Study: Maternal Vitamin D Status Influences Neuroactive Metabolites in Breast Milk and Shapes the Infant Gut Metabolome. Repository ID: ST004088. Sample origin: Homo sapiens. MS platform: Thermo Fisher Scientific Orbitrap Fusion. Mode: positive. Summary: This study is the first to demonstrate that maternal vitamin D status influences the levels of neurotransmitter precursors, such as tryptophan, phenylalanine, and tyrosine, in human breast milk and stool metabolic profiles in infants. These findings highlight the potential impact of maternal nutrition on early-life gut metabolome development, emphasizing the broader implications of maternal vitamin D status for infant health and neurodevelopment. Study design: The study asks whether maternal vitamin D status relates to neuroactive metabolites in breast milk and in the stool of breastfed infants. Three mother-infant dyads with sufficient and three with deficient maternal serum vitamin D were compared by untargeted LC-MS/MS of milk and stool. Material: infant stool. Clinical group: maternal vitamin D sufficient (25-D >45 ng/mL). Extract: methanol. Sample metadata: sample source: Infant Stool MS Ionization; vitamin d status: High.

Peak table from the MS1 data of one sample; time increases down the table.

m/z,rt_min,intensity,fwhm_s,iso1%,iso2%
408.1508,12.64,4.0e4,7,-,-
172.5727,12.64,3.1e4,11,-,-
468.2282,12.64,2.6e4,2,-,-
450.1544,12.65,6.3e4,9,19,-
448.2075,12.65,4.1e4,9,-,-
490.3216,12.65,2.2e4,11,-,-
354.6568,12.66,3.4e4,19,-,-
359.1026,12.67,7.6e4,11,14,-
271.0587,12.67,3.5e4,13,-,-
605.2962,12.67,2.7e4,13,-,-
372.6893,12.68,4.6e4,19,46,-
355.1322,12.68,2.8e4,12,-,-
273.0294,12.68,1.5e5,15,-,-
473.2951,12.68,2.8e4,9,-,-
355.2145,12.69,2.3e4,9,-,-
256.0829,12.70,5.6e4,9,29,-
257.0806,12.70,2.8e4,6,-,-
319.1652,12.71,3.0e4,12,-,-
608.3843,12.71,1.7e5,9,31,7
591.3578,12.71,1.6e5,8,29,7
305.1495,12.71,1.4e5,8,18,-
636.4153,12.71,8.1e4,9,32,-
345.1420,12.71,5.1e4,8,-,-
239.1077,12.71,3.5e4,7,-,-
296.1830,12.71,3.4e4,8,-,-
368.2182,12.71,3.0e4,8,-,-
165.0910,12.71,2.6e4,16,-,-
255.0827,12.72,9.8e4,9,25,-
508.1498,12.72,9.6e4,8,29,-
136.0757,12.72,7.7e4,9,-,-
245.1495,12.72,2.8e4,8,-,-
613.3396,12.72,2.5e4,9,38,-
135.0328,12.72,2.2e4,9,-,-
183.0341,12.73,8.1e4,15,-,-
368.2076,12.73,6.1e4,23,51,-
418.1057,12.73,5.6e4,9,23,33
247.0965,12.73,5.5e4,8,27,-
214.1074,12.73,4.6e4,8,15,-
645.3118,12.73,3.7e4,6,37,-
597.2185,12.73,2.4e4,12,-,-
